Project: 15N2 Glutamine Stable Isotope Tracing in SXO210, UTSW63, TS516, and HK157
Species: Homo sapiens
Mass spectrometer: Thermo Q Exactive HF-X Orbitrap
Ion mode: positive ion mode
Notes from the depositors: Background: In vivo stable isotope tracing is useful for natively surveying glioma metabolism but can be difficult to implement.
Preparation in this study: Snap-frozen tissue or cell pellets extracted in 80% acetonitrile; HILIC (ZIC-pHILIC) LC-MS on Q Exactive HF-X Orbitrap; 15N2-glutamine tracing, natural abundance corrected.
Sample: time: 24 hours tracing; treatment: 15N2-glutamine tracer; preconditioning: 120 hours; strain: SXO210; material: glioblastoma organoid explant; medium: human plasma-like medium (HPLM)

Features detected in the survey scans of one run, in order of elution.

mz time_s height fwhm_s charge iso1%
318.299 559 3.8e4 13 - -
190.010 560 1.0e5 7 - -
75.100 560 5.1e4 25 - -
424.957 560 4.7e4 9 - -
290.963 560 4.0e4 10 - -
149.023 561 1.5e6 13 - -
124.087 561 7.0e5 16 - -
97.028 561 3.8e5 10 - -
168.028 561 2.8e5 36 - -
301.042 561 1.2e5 22 - -
164.091 561 1.0e5 34 - -
180.903 561 9.7e4 13 - -
193.001 561 9.3e4 10 - -
194.084 561 8.3e4 17 - -
188.091 561 7.6e4 32 - -
366.026 561 5.6e4 17 - -
189.015 561 5.4e4 31 - -
212.113 561 4.2e4 13 - -
129.102 561 4.1e4 8 - -
226.143 561 3.8e4 13 - -
125.071 562 4.5e5 44 - -
291.128 562 3.1e5 8 - -
285.068 562 2.8e5 21 - -
304.999 562 2.2e5 16 - -
142.947 562 2.1e5 16 - -
160.060 562 2.1e5 9 - -
158.921 562 1.6e5 26 - -
74.060 562 1.1e5 17 - -
235.091 562 9.6e4 28 - -
372.103 562 7.1e4 11 - -
313.112 562 6.5e4 55 - -
370.121 562 4.0e4 7 - -
204.122 564 1.1e5 8 - -
206.066 564 5.8e4 43 - -
127.050 564 5.8e4 34 - -
158.117 564 5.6e4 31 - -
170.117 564 5.5e4 25 - -
503.374 564 4.0e4 20 - -
109.028 565 1.3e6 11 1 5
278.062 565 3.2e5 13 - -
166.086 565 7.0e4 42 - -
176.961 565 6.7e4 9 - -
310.095 565 6.2e4 33 - -
99.044 565 5.6e4 13 - -
212.077 565 5.6e4 15 - -
332.056 565 4.7e4 14 - -
336.948 565 4.0e4 8 - -
156.066 565 3.9e4 20 - -
157.097 565 3.9e4 31 - -
263.086 566 9.4e5 14 1 9
243.143 566 2.2e5 15 - -
305.016 566 1.1e5 9 - -
81.033 566 9.7e4 11 - -
360.995 566 9.0e4 13 - -
122.087 566 5.2e4 15 - -
196.877 566 4.7e4 28 - -
202.107 566 4.0e4 14 - -
402.976 566 3.8e4 7 - -
283.018 567 8.1e5 14 1 8
349.006 567 1.9e5 10 - -
245.112 567 6.9e4 36 - -
136.087 567 5.7e4 42 - -
298.991 568 2.5e5 13 - -
320.973 568 2.2e5 13 - -
194.153 568 9.2e4 38 - -
235.912 568 6.3e4 36 - -
160.096 568 6.2e4 56 - -
77.846 568 4.0e4 21 - -
243.026 569 1.5e6 9 1 5
242.641 569 1.1e6 12 - -
261.036 569 5.0e5 13 - -
140.010 569 1.2e5 25 - -
484.275 569 1.1e5 15 - -
85.041 569 1.1e5 12 - -
103.956 569 6.3e4 23 - -
207.005 569 5.8e4 11 - -
349.116 569 5.8e4 20 - -
219.004 571 3.1e5 8 - -
273.036 571 2.9e5 9 - -
225.015 571 2.0e5 8 - -
344.226 571 6.3e4 36 - -
347.333 571 5.7e4 16 - -
313.028 572 1.6e5 9 - -
237.015 572 1.4e5 10 - -
335.010 572 7.0e4 7 - -
122.072 572 5.6e4 45 - -
329.003 572 5.1e4 17 - -
213.093 572 4.7e4 8 - -
94.065 572 4.2e4 15 - -
146.980 573 7.6e5 129 - -
75.057 573 8.7e4 22 - -
350.984 573 5.7e4 6 - -
118.110 573 5.2e4 30 - -
208.117 573 5.2e4 10 - -
142.097 573 5.1e4 21 - -
304.160 573 3.8e4 9 - -
156.080 574 1.4e5 30 - -
100.112 574 1.1e5 21 - -
87.055 574 1.0e5 22 - -
138.055 574 5.1e4 18 - -
286.071 574 3.8e4 15 - -
114.091 575 8.3e5 129 - -
124.087 575 5.2e5 10 - -
89.071 575 1.9e5 116 - -
195.122 575 7.0e4 18 - -
140.002 575 6.9e4 8 - -
88.087 575 6.1e4 26 - -
437.131 575 5.6e4 8 - -
244.129 575 5.2e4 15 - -
212.119 575 4.5e4 16 - -
427.093 576 9.9e4 12 - -
156.041 576 6.5e4 32 - -
403.182 576 5.5e4 8 - -
127.050 576 4.4e4 15 - -
122.107 577 1.1e5 29 - -
156.073 577 1.1e5 7 - -
212.153 577 8.5e4 24 - -
156.113 577 7.4e4 35 - -
117.066 577 5.7e4 36 - -
131.117 579 4.8e5 21 - -
122.056 579 1.3e5 61 - -
156.040 579 7.3e4 52 - -
134.081 579 4.8e4 16 - -
86.071 579 3.9e4 15 - -
156.078 580 2.0e5 10 - -
111.091 580 6.0e4 29 - -
228.231 580 5.4e4 13 - -
115.094 580 5.3e4 93 - -
308.100 580 5.2e4 29 - -
386.152 580 4.8e4 37 - -
178.992 581 1.2e5 7 - -
72.044 581 1.0e5 9 - -
236.898 581 6.0e4 10 - -
139.111 581 5.0e4 6 - -
171.149 582 1.5e6 24 - -
194.966 582 8.1e4 8 - -
239.138 582 5.4e4 43 - -
303.046 583 1.0e5 13 - -
220.925 583 7.8e4 31 - -
164.929 583 7.5e4 33 - -
343.039 583 5.3e4 10 - -
154.005 584 5.7e4 51 - -
248.169 584 5.2e4 12 - -
116.107 584 4.6e4 18 - -
216.948 584 3.8e4 8 - -
222.083 586 6.3e4 17 - -
388.126 586 5.4e4 31 - -
370.120 586 4.9e4 16 - -
242.945 586 4.9e4 13 - -
97.028 587 9.3e4 10 - -
364.063 587 8.0e4 13 - -
270.147 587 4.2e4 8 - -
212.085 587 4.1e4 12 - -
297.099 587 4.0e4 9 - -
314.145 587 3.9e4 21 - -
127.039 588 1.4e6 5 1 4
584.086 588 8.0e4 9 - -
426.989 588 6.1e4 10 - -
138.066 588 4.3e4 26 - -
212.077 588 4.0e4 14 - -
185.091 588 3.8e4 10 - -
207.005 589 6.3e5 9 1 8
261.036 589 4.8e5 12 - -
304.999 589 3.6e5 12 - -
405.007 589 3.6e5 9 1 9
360.994 589 1.8e5 12 - -
260.196 589 1.4e5 14 - -
122.056 589 1.1e5 9 - -
521.064 589 1.0e5 7 - -
214.179 589 8.8e4 12 - -
85.028 589 8.8e4 8 - -
589.041 589 6.9e4 9 - -
347.333 589 6.6e4 9 - -
133.133 589 6.5e4 17 - -
365.061 589 5.9e4 9 - -
406.005 589 5.8e4 9 - -
81.033 589 5.8e4 6 - -
283.018 590 1.6e6 9 1 4
225.015 590 1.5e6 9 - -
98.984 590 1.2e6 9 - -
278.062 590 7.8e5 9 - -
298.991 590 3.0e5 10 - -
109.028 590 2.6e5 9 - -
156.080 590 1.6e5 24 - -
140.010 590 1.5e5 13 - -
101.071 590 1.1e5 33 - -
543.046 590 7.7e4 5 - -
376.968 590 7.1e4 7 - -
294.100 590 6.7e4 7 - -
342.955 590 5.3e4 9 - -
422.034 590 5.1e4 8 - -
213.092 590 4.1e4 6 - -
336.948 590 4.0e4 15 - -
124.087 591 5.9e5 9 - -
122.078 591 1.8e5 14 - -
156.073 591 9.9e4 7 - -
565.027 591 8.2e4 7 - -
382.976 591 7.9e4 9 - -
291.118 591 7.0e4 7 - -
398.950 591 5.9e4 9 - -
